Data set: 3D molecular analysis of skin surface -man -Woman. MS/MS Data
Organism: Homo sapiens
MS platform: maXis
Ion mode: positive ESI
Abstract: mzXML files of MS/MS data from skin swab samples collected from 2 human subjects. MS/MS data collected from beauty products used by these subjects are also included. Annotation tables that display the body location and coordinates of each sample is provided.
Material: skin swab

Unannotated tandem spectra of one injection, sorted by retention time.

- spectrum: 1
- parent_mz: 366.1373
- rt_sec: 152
mz Int.
150.091 0.28
169.016 0.52
181.058 0.44
195.111 0.65
199.014 0.61
222.149 0.61
225.277 0.32
235.995 0.22
345.149 0.27
366.137 1.00
$$$$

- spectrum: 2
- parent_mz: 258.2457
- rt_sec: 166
mz Int.
170.016 0.68
179.189 0.69
181.037 0.71
183.137 1.00
190.029 0.95
205.105 0.93
215.206 0.85
229.141 0.85
242.977 0.71
243.033 0.93
$$$$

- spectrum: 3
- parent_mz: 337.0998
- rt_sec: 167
mz Int.
133.110 0.84
181.104 1.00
182.078 0.84
235.014 0.75
265.031 0.80
294.902 0.76
295.203 0.95
317.878 0.89
332.884 0.89
333.756 0.78
$$$$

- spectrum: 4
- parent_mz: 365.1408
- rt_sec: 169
mz Int.
124.008 0.89
158.100 0.81
214.902 0.66
241.002 0.80
243.089 0.67
259.045 0.78
269.060 0.94
287.174 0.73
289.893 1.00
326.200 0.80
$$$$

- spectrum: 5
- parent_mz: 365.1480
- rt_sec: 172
mz Int.
91.058 0.85
166.058 0.60
216.065 0.87
237.928 0.72
253.054 0.89
270.047 0.77
277.026 0.72
314.194 1.00
348.006 0.94
363.312 0.85
$$$$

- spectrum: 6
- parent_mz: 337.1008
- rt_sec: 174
mz Int.
95.111 0.09
165.167 0.10
176.897 0.12
230.149 0.10
234.164 0.12
254.900 0.12
262.190 0.14
299.280 0.11
335.174 0.11
337.104 1.00
$$$$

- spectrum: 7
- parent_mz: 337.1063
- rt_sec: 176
mz Int.
125.061 0.16
164.079 0.17
178.061 0.15
212.990 0.20
241.166 0.16
275.237 0.16
278.784 0.19
294.749 0.21
322.897 0.16
337.104 1.00
$$$$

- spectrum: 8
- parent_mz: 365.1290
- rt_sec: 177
mz Int.
126.093 0.89
203.188 0.78
221.766 0.80
243.990 0.89
274.940 0.85
316.230 0.98
324.040 0.83
334.895 1.00
339.918 0.89
355.948 0.85
$$$$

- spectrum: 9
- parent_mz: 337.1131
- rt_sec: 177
mz Int.
162.997 0.81
167.047 1.00
193.962 0.54
197.051 0.96
241.039 0.77
292.910 0.44
303.305 0.23
309.152 0.56
333.934 0.46
335.176 0.46
$$$$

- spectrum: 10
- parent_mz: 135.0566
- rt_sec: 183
mz Int.
102.093 0.31
107.054 0.42
115.945 0.23
116.954 0.35
117.955 0.08
121.088 0.40
135.056 1.00
$$$$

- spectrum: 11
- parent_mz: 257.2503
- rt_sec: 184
mz Int.
129.052 0.40
152.871 0.44
152.984 0.38
191.183 0.34
193.136 0.31
219.095 0.29
225.032 0.36
255.037 0.36
255.740 0.41
257.252 1.00
$$$$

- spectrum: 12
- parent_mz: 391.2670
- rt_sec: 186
mz Int.
113.129 0.31
149.023 1.00
149.054 0.46
167.026 0.41
176.022 0.36
277.215 0.36
326.013 0.51
333.193 0.34
347.189 0.38
351.203 0.34
$$$$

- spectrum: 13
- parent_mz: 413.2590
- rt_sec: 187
mz Int.
129.065 1.00
134.108 0.75
158.108 0.81
269.012 0.56
293.176 0.52
323.037 0.52
333.175 0.62
347.950 0.46
371.975 0.73
380.146 0.49
$$$$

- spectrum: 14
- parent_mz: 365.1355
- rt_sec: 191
mz Int.
107.977 0.08
120.996 0.08
158.962 0.10
164.072 0.08
207.091 0.08
268.754 0.08
345.201 0.10
363.062 0.10
363.156 0.10
365.138 1.00
$$$$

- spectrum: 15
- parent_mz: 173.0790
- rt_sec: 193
mz Int.
102.957 0.28
127.090 0.31
131.012 0.32
134.939 0.35
137.091 0.35
139.081 0.23
158.120 0.26
171.062 0.33
171.103 0.38
173.082 1.00
$$$$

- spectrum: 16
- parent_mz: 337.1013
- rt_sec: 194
mz Int.
135.115 0.21
169.011 0.31
187.001 0.20
222.148 0.27
237.897 0.29
262.951 0.23
281.309 0.21
304.026 0.33
309.779 0.26
337.102 1.00
$$$$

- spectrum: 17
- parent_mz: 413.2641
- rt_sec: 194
mz Int.
124.978 0.35
260.996 0.28
295.193 0.20
301.052 0.27
309.135 0.31
348.013 0.28
352.950 0.24
371.169 0.22
410.290 0.12
413.268 1.00
$$$$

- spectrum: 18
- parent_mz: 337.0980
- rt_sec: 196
mz Int.
128.959 0.76
135.004 0.75
169.142 1.00
175.088 0.73
253.225 0.91
262.209 0.76
277.241 0.80
279.200 0.69
285.228 0.73
303.238 0.83
$$$$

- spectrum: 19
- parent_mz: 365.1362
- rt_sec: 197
mz Int.
134.868 0.08
164.829 0.11
235.081 0.08
236.001 0.08
249.184 0.10
271.023 0.09
286.052 0.08
327.189 0.11
363.160 0.09
365.136 1.00
$$$$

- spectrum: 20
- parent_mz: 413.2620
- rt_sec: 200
mz Int.
171.066 0.16
211.931 0.15
242.001 0.14
243.940 0.15
317.059 0.17
327.092 0.17
371.211 0.15
373.024 0.13
380.146 0.16
413.264 1.00
$$$$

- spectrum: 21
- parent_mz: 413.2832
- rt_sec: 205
mz Int.
157.041 0.66
184.949 0.64
216.978 0.46
237.952 0.70
299.186 1.00
331.154 0.64
388.287 0.74
391.915 0.88
411.254 0.74
411.375 0.70
$$$$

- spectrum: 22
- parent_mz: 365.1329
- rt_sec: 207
mz Int.
191.769 0.07
197.047 0.07
224.131 0.08
254.217 0.10
302.968 0.08
304.258 0.07
309.204 0.10
323.214 0.10
363.171 0.08
365.134 1.00
$$$$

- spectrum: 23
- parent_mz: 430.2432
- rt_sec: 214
mz Int.
87.000 0.22
89.956 0.27
217.130 0.16
243.133 0.16
341.245 0.15
353.968 0.16
356.008 0.25
356.218 0.19
427.517 0.16
430.246 1.00
$$$$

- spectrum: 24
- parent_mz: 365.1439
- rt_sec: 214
mz Int.
171.064 0.92
174.988 0.65
194.955 0.92
220.242 0.73
255.053 0.21
301.920 0.87
319.705 1.00
335.927 0.35
345.264 0.58
$$$$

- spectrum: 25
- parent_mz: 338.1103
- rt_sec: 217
mz Int.
75.981 0.18
158.967 0.19
168.923 0.18
221.153 0.20
292.201 0.19
311.224 0.20
331.210 0.18
336.120 0.22
336.174 0.25
338.108 1.00
$$$$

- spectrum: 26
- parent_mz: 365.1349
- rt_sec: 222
mz Int.
134.942 0.07
236.154 0.10
264.852 0.08
282.900 0.12
304.269 0.09
313.235 0.10
322.980 0.07
327.218 0.08
344.986 0.08
365.135 1.00
$$$$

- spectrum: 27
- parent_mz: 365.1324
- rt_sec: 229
mz Int.
182.029 0.09
237.950 0.10
254.116 0.06
301.090 0.08
319.153 0.07
321.126 0.07
324.911 0.06
341.237 0.06
345.201 0.09
365.133 1.00
$$$$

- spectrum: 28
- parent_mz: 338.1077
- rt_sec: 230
mz Int.
136.879 0.27
146.162 0.23
174.010 0.30
206.993 0.20
217.035 0.23
229.123 0.32
256.195 0.28
281.322 0.28
313.193 0.27
338.108 1.00
$$$$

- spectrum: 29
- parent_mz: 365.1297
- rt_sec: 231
mz Int.
162.000 0.09
186.982 0.10
231.059 0.10
235.143 0.11
263.029 0.09
299.175 0.09
322.361 0.14
328.252 0.11
334.123 0.10
365.135 1.00
$$$$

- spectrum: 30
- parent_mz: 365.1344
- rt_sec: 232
mz Int.
195.080 0.19
200.818 0.14
241.027 0.12
267.242 0.13
298.953 0.11
303.103 0.16
308.897 0.14
344.886 0.12
352.681 0.13
365.135 1.00
$$$$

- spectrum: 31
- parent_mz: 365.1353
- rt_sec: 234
mz Int.
107.967 0.12
162.997 0.12
229.072 0.12
233.078 0.14
259.128 0.11
275.088 0.11
327.056 0.12
335.183 0.10
363.107 0.12
365.134 1.00
$$$$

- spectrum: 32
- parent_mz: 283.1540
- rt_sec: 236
mz Int.
142.166 0.83
146.957 0.58
159.115 0.67
165.129 1.00
213.178 0.44
243.086 0.94
260.973 0.50
283.151 0.48
$$$$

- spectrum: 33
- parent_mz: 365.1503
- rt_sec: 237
mz Int.
223.021 0.85
229.066 0.24
243.098 0.67
252.102 0.37
294.024 0.63
317.211 0.83
331.897 0.93
341.244 1.00
356.038 0.78
$$$$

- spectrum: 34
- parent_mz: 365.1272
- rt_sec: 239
mz Int.
195.038 0.76
251.126 0.45
273.068 0.55
283.161 0.67
306.275 0.51
308.142 1.00
323.184 0.56
342.853 0.62
363.096 0.57
363.164 0.52
$$$$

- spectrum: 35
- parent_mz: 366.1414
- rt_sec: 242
mz Int.
156.854 0.67
177.994 0.63
276.006 0.57
285.097 0.74
303.110 0.57
323.177 0.70
326.193 0.60
342.160 0.60
352.831 1.00
354.987 0.66
$$$$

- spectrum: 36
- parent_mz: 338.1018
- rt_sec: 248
mz Int.
194.894 0.87
195.041 0.81
204.183 0.77
260.164 1.00
262.062 0.84
293.005 0.85
295.234 0.84
308.978 0.77
314.950 0.74
338.106 0.94
$$$$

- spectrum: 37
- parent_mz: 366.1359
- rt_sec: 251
mz Int.
100.906 0.51
156.978 0.53
158.040 0.51
195.097 0.52
207.091 0.60
216.205 0.51
232.926 0.62
307.297 0.58
326.865 0.53
366.141 1.00
$$$$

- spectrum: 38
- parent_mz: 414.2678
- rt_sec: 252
mz Int.
94.043 0.68
201.061 1.00
203.015 0.89
240.931 0.78
282.325 0.83
294.927 0.74
355.243 0.81
372.939 0.68
381.016 0.93
382.217 0.83
$$$$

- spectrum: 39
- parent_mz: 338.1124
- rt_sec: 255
mz Int.
158.970 0.83
186.052 0.30
194.095 0.46
225.860 0.72
258.062 1.00
293.019 0.54
$$$$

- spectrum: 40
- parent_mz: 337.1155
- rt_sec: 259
mz Int.
138.018 0.76
164.934 0.71
230.197 0.76
267.147 0.65
283.164 0.71
294.919 0.80
298.357 0.96
303.974 0.71
314.205 1.00
335.215 0.67
$$$$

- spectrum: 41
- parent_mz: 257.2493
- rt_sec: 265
mz Int.
109.101 0.30
180.981 0.32
216.209 0.30
218.845 0.28
232.013 0.25
237.217 0.26
254.138 0.26
255.088 0.30
255.120 0.25
257.247 1.00
$$$$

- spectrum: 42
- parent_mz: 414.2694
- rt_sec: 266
mz Int.
150.970 0.90
270.106 0.78
300.917 0.80
313.764 0.90
328.909 0.65
332.085 0.92
367.157 0.88
373.962 1.00
384.289 0.90
412.709 0.88
$$$$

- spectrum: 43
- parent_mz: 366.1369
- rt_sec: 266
mz Int.
112.902 0.32
210.196 0.14
328.245 0.45
344.018 0.31
349.693 0.39
362.258 0.25
366.138 1.00
$$$$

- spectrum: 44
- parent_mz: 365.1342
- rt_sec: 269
mz Int.
154.096 0.14
157.043 0.11
210.998 0.09
219.142 0.10
253.066 0.12
279.166 0.10
305.259 0.16
307.279 0.09
309.096 0.15
365.138 1.00
$$$$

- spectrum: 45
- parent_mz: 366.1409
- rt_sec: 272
mz Int.
163.868 0.26
184.097 0.33
236.151 0.34
273.957 0.23
301.145 0.37
322.965 0.24
346.204 0.22
361.875 0.35
364.189 0.22
366.140 1.00
$$$$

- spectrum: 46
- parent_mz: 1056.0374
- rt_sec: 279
mz Int.
217.075 0.45
263.122 0.35
577.506 0.37
610.204 0.30
724.093 0.34
879.508 0.31
943.984 1.00
949.115 0.33
994.278 0.33
998.331 0.52
$$$$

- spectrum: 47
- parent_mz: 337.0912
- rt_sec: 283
mz Int.
135.053 0.86
154.935 0.70
223.087 1.00
225.024 0.84
255.078 0.86
270.031 0.73
273.187 0.73
292.117 0.77
335.212 0.95
$$$$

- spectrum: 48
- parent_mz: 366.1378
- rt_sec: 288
mz Int.
155.020 0.22
203.146 0.25
246.990 0.20
255.158 0.28
273.025 0.25
305.089 0.27
309.149 0.26
319.182 0.19
321.226 0.20
366.141 1.00
$$$$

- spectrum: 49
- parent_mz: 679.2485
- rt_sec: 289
mz Int.
107.085 0.30
226.953 0.32
365.137 1.00
408.000 0.28
414.247 0.32
570.012 0.34
573.439 0.28
578.488 0.38
616.854 0.35
619.343 0.29
$$$$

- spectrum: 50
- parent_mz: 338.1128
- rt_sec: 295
mz Int.
112.066 1.00
135.046 0.61
137.089 0.89
151.009 0.52
238.051 0.74
243.875 0.82
295.193 0.62
296.922 0.77
298.010 0.67
331.230 0.56
$$$$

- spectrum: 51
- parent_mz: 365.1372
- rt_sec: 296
mz Int.
135.050 0.13
166.035 0.14
168.855 0.14
211.062 0.14
251.133 0.18
303.079 0.16
313.228 0.11
313.785 0.14
315.964 0.13
365.135 1.00
$$$$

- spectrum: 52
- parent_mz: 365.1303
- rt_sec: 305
mz Int.
188.876 0.12
218.877 0.10
220.027 0.10
235.100 0.09
275.732 0.13
299.191 0.11
302.176 0.11
323.220 0.09
340.113 0.10
365.135 1.00
$$$$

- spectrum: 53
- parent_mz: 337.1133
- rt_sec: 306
mz Int.
156.172 0.81
182.830 1.00
190.040 0.79
240.987 0.77
250.175 0.73
294.114 0.71
312.279 0.50
$$$$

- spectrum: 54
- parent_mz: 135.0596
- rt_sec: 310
mz Int.
108.053 1.00
133.112 0.90
$$$$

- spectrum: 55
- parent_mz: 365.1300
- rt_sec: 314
mz Int.
107.973 0.67
170.905 0.80
183.930 0.69
203.026 0.66
209.930 0.88
248.798 1.00
253.092 0.66
312.383 0.69
325.198 0.64
341.222 0.84
$$$$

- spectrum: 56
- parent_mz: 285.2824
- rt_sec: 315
mz Int.
135.115 0.51
145.129 0.44
169.086 0.88
172.062 0.72
225.217 0.74
229.220 0.60
239.265 0.67
247.174 0.75
258.033 1.00
283.165 0.49
$$$$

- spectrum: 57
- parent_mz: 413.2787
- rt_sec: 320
mz Int.
135.057 0.80
159.100 0.92
191.012 0.80
323.230 0.92
356.165 0.90
372.093 1.00
392.988 0.90
395.098 0.98
411.305 0.95
411.332 0.97
$$$$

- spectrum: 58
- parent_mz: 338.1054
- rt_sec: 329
mz Int.
174.933 0.87
214.917 0.96
218.024 0.74
280.955 1.00
285.279 0.76
295.737 0.76
298.746 0.80
327.383 0.76
331.219 0.74
335.985 0.80
$$$$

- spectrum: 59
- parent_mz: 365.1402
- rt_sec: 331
mz Int.
205.014 0.10
218.112 0.08
220.112 0.10
274.098 0.09
295.679 0.08
326.707 0.08
348.177 0.08
362.694 0.10
363.245 0.10
365.136 1.00
$$$$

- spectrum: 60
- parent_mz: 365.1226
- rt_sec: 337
mz Int.
179.197 0.31
252.124 0.95
263.875 0.91
300.876 0.67
303.131 0.56
317.190 0.36
332.165 0.73
359.139 1.00
363.241 0.56
$$$$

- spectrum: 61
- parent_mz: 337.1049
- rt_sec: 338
mz Int.
115.038 0.16
223.099 0.26
225.107 0.20
227.169 0.21
268.930 0.27
289.158 0.27
292.164 0.21
301.253 0.25
308.048 0.19
337.101 1.00
$$$$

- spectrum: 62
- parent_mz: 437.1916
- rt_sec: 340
mz Int.
196.944 0.09
204.242 0.13
293.690 0.11
319.687 0.11
335.048 0.09
348.905 0.08
368.356 0.09
382.941 0.08
417.462 0.09
437.190 1.00
$$$$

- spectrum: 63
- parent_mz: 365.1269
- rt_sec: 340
mz Int.
82.898 0.72
123.114 0.60
158.962 0.83
215.971 0.68
226.965 0.73
243.121 0.77
244.124 1.00
266.140 0.62
327.203 0.88
336.902 0.75
$$$$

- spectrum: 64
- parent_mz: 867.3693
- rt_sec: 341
mz Int.
175.030 0.09
221.026 0.10
232.899 0.08
264.001 0.07
370.931 0.08
404.101 0.07
453.168 1.00
454.175 0.38
455.163 0.08
740.135 0.08
$$$$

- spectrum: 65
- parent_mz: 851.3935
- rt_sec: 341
mz Int.
295.809 0.11
317.910 0.10
422.822 0.11
428.369 0.10
435.525 0.13
437.195 1.00
437.250 0.17
438.199 0.37
439.203 0.27
439.956 0.09
$$$$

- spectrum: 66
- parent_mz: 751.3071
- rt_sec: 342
mz Int.
227.127 0.13
303.124 0.12
327.056 0.18
437.198 1.00
438.194 0.28
439.209 0.15
528.953 0.14
547.259 0.15
568.047 0.12
646.410 0.14
$$$$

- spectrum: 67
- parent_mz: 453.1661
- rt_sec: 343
mz Int.
92.923 0.11
254.986 0.15
290.198 0.14
304.366 0.12
314.113 0.18
317.956 0.11
386.184 0.12
423.821 0.12
424.186 0.12
453.166 1.00
$$$$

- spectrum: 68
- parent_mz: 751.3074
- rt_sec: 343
mz Int.
295.843 0.29
337.150 0.37
338.102 0.31
411.759 0.25
436.269 0.25
437.190 1.00
438.198 0.53
567.259 0.24
702.121 0.26
733.032 0.29
$$$$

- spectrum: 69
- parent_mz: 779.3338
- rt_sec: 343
mz Int.
226.955 0.38
361.168 0.29
365.137 0.40
376.858 0.37
437.190 1.00
438.242 0.34
438.875 0.37
439.205 0.28
496.886 0.27
741.116 0.33
$$$$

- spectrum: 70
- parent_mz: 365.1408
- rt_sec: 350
mz Int.
103.996 0.15
183.000 0.12
225.035 0.10
248.845 0.09
250.868 0.12
294.984 0.13
318.883 0.10
327.196 0.09
335.037 0.09
365.136 1.00
$$$$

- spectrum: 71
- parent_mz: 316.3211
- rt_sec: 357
mz Int.
121.156 0.26
133.103 0.22
135.053 0.27
149.055 0.31
154.087 0.22
229.832 0.20
297.293 0.21
300.169 0.27
314.311 0.29
316.325 1.00
$$$$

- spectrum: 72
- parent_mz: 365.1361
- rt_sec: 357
mz Int.
185.920 0.08
211.039 0.08
253.222 0.07
283.155 0.07
338.932 0.08
363.138 0.08
363.176 0.07
365.138 1.00
$$$$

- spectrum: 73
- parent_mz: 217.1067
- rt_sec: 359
mz Int.
158.882 0.35
158.962 0.23
170.003 0.12
215.088 0.38
217.105 1.00
$$$$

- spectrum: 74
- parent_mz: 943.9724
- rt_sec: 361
mz Int.
521.936 0.98
815.692 0.75
818.429 0.74
842.455 0.77
842.767 1.00
852.926 0.68
887.032 0.90
920.792 0.70
940.867 0.68
941.209 0.74
$$$$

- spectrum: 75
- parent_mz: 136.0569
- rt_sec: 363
mz Int.
114.532 1.00
114.609 0.10
116.101 0.87
120.810 0.95
$$$$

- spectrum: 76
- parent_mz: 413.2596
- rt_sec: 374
mz Int.
158.967 0.56
160.103 0.40
206.078 0.77
254.996 1.00
301.896 0.53
368.849 0.60
371.177 0.53
380.681 0.69
395.165 0.29
$$$$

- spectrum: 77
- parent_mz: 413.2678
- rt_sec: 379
mz Int.
176.040 0.33
319.185 0.26
326.908 0.26
335.938 0.27
360.695 0.28
371.161 0.46
372.159 0.26
391.853 0.29
411.218 0.45
413.266 1.00
$$$$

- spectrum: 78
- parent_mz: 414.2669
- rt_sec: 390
mz Int.
95.121 0.76
148.952 0.63
238.979 0.76
258.824 0.59
319.185 1.00
371.160 0.92
372.144 0.78
374.166 0.53
397.328 0.80
414.263 0.67
$$$$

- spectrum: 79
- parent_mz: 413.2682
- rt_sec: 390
mz Int.
286.804 0.24
287.144 0.27
300.203 0.24
301.215 0.48
315.187 0.25
371.166 0.31
373.027 0.27
396.171 0.30
411.261 0.28
413.268 1.00
$$$$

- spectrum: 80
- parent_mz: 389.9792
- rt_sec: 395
mz Int.
92.056 0.71
149.025 1.00
189.040 0.52
297.135 0.57
324.986 0.59
335.916 0.52
341.189 0.52
342.054 0.47
349.181 0.45
370.100 0.43
$$$$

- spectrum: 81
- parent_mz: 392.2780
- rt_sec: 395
mz Int.
149.024 1.00
167.034 0.35
197.031 0.48
235.140 0.41
267.838 0.06
282.047 0.22
338.075 0.51
353.279 0.38
357.422 0.40
$$$$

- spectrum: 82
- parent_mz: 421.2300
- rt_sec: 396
mz Int.
127.150 0.35
156.983 0.42
232.116 0.46
275.164 0.38
295.200 0.35
337.091 0.36
337.117 0.28
340.149 0.34
419.183 0.35
421.231 1.00
$$$$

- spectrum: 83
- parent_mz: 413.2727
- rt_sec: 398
mz Int.
298.960 0.60
317.208 0.60
343.229 0.69
371.158 1.00
372.151 0.51
373.158 0.71
401.904 0.58
409.247 0.89
411.190 0.64
411.263 0.71
$$$$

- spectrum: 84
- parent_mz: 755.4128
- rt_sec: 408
mz Int.
171.947 0.72
339.174 0.56
365.133 1.00
367.127 0.62
368.910 0.51
413.277 0.51
659.505 0.68
712.793 0.56
712.985 0.56
752.353 0.59
$$$$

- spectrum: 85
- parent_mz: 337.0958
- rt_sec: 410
mz Int.
201.168 0.76
213.155 0.73
224.007 0.81
225.018 0.75
276.093 0.78
294.185 0.76
294.223 0.81
295.171 0.92
297.194 1.00
335.209 0.81
$$$$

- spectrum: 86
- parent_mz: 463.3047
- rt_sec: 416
mz Int.
127.036 0.19
313.757 0.35
318.016 0.19
323.223 0.19
327.074 0.26
395.727 0.23
398.178 0.23
443.206 0.23
455.423 0.30
463.303 1.00
$$$$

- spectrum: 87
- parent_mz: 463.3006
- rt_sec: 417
mz Int.
135.055 0.15
238.134 0.14
298.244 0.11
334.793 0.10
354.991 0.40
380.072 0.13
425.187 0.10
457.665 0.10
461.321 0.18
463.306 1.00
$$$$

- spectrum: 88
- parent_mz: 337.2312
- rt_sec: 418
mz Int.
188.048 0.93
226.213 1.00
269.841 0.64
278.024 0.64
297.684 0.89
320.976 0.71
325.183 0.69
327.207 0.82
335.179 1.00
335.208 0.27
$$$$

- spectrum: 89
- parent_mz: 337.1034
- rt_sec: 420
mz Int.
135.055 0.15
151.024 0.11
207.028 0.13
208.106 0.12
294.970 0.13
319.284 0.17
320.309 0.14
321.318 0.12
335.226 0.12
337.104 1.00
$$$$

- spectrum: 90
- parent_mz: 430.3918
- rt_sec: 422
mz Int.
110.105 0.30
158.977 0.25
176.090 0.29
226.956 0.25
294.940 0.26
311.294 1.00
392.337 0.25
427.336 0.26
427.862 0.22
428.282 0.30
$$$$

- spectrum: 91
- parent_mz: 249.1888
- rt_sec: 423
mz Int.
135.054 1.00
136.051 0.31
137.098 0.34
169.943 0.12
176.127 0.32
194.136 0.45
226.019 0.27
247.140 0.35
247.243 0.32
$$$$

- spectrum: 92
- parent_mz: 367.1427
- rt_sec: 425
mz Int.
87.953 0.09
111.953 0.12
216.120 0.08
301.214 0.08
305.123 0.10
322.100 0.09
324.900 0.08
365.135 1.00
365.192 0.08
367.147 0.13
$$$$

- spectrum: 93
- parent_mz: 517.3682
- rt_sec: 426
mz Int.
107.967 0.14
226.941 0.13
243.934 0.12
387.119 0.12
424.202 0.12
437.168 0.12
480.497 0.13
486.246 0.22
486.953 0.17
517.367 1.00
$$$$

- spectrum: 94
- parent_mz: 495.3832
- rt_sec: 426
mz Int.
74.920 0.43
226.950 1.00
280.995 0.31
290.917 0.35
327.200 0.49
357.136 0.39
365.135 0.32
381.221 0.32
429.185 0.36
469.932 0.31
$$$$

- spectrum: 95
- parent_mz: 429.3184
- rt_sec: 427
mz Int.
102.071 0.08
153.832 0.08
203.083 0.07
226.947 0.08
255.240 0.07
314.975 0.08
365.341 0.08
382.193 0.08
391.105 0.06
429.319 1.00
$$$$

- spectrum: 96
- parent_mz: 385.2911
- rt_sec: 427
mz Int.
193.078 0.09
235.916 0.08
262.094 0.08
282.322 0.08
285.040 0.06
294.995 0.07
314.841 0.06
339.229 0.08
345.153 0.07
385.294 1.00
$$$$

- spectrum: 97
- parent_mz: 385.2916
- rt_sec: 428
mz Int.
91.987 0.09
227.764 0.09
260.199 0.13
264.250 0.09
284.966 0.09
305.816 0.08
315.724 0.10
383.236 0.10
383.267 0.11
385.294 1.00
$$$$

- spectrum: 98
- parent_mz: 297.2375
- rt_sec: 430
mz Int.
158.959 0.23
167.178 0.23
181.050 0.23
187.118 0.24
231.134 0.24
251.041 0.23
257.151 0.23
257.239 0.26
257.258 0.24
297.240 1.00
$$$$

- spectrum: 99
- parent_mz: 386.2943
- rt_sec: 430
mz Int.
209.795 0.55
226.944 0.70
285.759 0.46
287.036 0.66
360.087 0.71
361.285 0.48
366.376 0.52
372.339 0.79
383.716 1.00
386.300 0.80
$$$$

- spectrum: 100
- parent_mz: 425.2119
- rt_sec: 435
mz Int.
91.871 0.18
249.998 0.14
271.980 0.14
295.196 0.14
313.200 0.17
386.223 0.19
387.162 0.18
388.299 0.20
403.216 0.17
425.210 1.00
$$$$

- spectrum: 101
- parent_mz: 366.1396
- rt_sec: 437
mz Int.
253.035 0.87
281.128 0.85
305.248 1.00
323.223 0.90
327.207 0.90
334.214 0.85
338.990 0.98
341.226 0.83
342.256 0.81
342.341 0.85
$$$$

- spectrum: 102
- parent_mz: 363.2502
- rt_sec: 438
mz Int.
144.167 0.90
226.950 1.00
279.160 0.88
320.873 0.83
341.233 0.63
360.370 0.95
$$$$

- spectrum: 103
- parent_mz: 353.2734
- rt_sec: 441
mz Int.
113.076 0.41
157.143 0.47
178.986 0.61
245.107 0.65
285.188 0.48
313.287 0.76
322.165 0.52
331.304 1.00
333.320 0.49
351.259 0.45
$$$$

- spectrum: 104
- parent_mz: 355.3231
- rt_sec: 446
mz Int.
113.078 0.35
216.917 0.30
217.046 0.42
220.928 0.27
288.929 0.33
295.285 0.29
331.305 0.36
349.280 0.32
353.085 0.33
353.285 1.00
$$$$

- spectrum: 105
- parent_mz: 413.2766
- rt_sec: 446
mz Int.
216.929 0.49
301.128 0.92
342.230 1.00
369.135 0.84
409.786 0.41
411.367 0.51
$$$$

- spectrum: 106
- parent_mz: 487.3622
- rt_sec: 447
mz Int.
278.080 0.15
288.931 0.22
347.159 0.16
353.264 0.16
423.145 0.17
423.890 0.15
456.230 0.14
471.076 0.19
485.290 0.17
487.356 1.00
$$$$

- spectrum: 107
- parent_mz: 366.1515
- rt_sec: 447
mz Int.
83.085 0.42
121.856 0.49
167.050 0.59
175.146 0.48
184.895 0.62
227.151 0.55
239.912 0.46
266.221 1.00
327.212 0.75
327.243 0.46
$$$$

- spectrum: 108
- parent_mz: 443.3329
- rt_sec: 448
mz Int.
188.107 0.13
290.913 0.09
297.011 0.12
304.890 0.12
329.259 0.12
337.212 0.12
374.293 0.10
440.394 0.10
441.255 0.09
443.335 1.00
$$$$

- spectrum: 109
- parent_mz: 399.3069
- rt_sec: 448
mz Int.
192.213 0.15
199.019 0.10
287.053 0.12
303.231 0.14
322.218 0.12
328.717 0.13
366.863 0.13
393.908 0.12
397.320 0.11
399.309 1.00
$$$$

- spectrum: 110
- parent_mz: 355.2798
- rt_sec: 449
mz Int.
155.896 0.08
209.150 0.06
288.924 0.08
313.294 0.09
313.318 0.07
320.926 0.08
331.294 0.10
335.300 0.06
353.770 0.07
355.281 1.00
$$$$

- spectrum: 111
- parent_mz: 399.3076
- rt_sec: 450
mz Int.
132.986 0.12
258.891 0.11
322.086 0.14
329.237 0.10
346.000 0.14
354.897 0.11
375.268 0.08
378.893 0.11
397.306 0.14
399.307 1.00
$$$$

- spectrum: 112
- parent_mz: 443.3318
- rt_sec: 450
mz Int.
129.983 0.21
167.995 0.38
226.944 0.15
443.331 1.00
$$$$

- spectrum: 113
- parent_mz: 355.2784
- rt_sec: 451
mz Int.
85.915 0.26
113.078 0.25
158.970 0.26
288.907 0.22
288.931 0.31
313.288 0.53
314.290 0.24
331.307 0.40
350.747 0.38
355.280 1.00
$$$$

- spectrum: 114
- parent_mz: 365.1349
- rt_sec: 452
mz Int.
158.962 0.08
232.871 0.08
236.824 0.07
299.094 0.07
315.876 0.06
317.197 0.04
342.838 0.07
351.061 0.10
353.968 0.05
365.136 1.00
$$$$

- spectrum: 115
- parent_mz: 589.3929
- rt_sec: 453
mz Int.
115.992 0.26
163.926 0.34
233.099 0.33
337.108 0.36
352.913 0.36
362.925 0.31
543.378 0.29
585.916 0.43
586.475 0.32
589.394 1.00
$$$$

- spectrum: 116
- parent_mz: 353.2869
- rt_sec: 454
mz Int.
99.065 0.43
201.772 0.39
313.297 0.58
319.228 0.45
327.200 0.40
329.324 0.43
331.306 1.00
335.303 0.37
351.249 0.36
351.367 0.46
$$$$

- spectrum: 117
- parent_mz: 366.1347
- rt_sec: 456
mz Int.
247.722 0.11
255.059 0.14
255.151 0.14
289.300 0.16
296.867 0.12
320.858 0.11
322.958 0.16
336.270 0.18
347.939 0.18
366.140 1.00
$$$$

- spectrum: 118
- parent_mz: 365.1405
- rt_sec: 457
mz Int.
226.953 0.09
243.104 0.13
258.743 0.09
319.850 0.15
337.676 0.13
345.215 0.10
351.658 0.10
363.198 0.12
363.289 0.11
365.138 1.00
$$$$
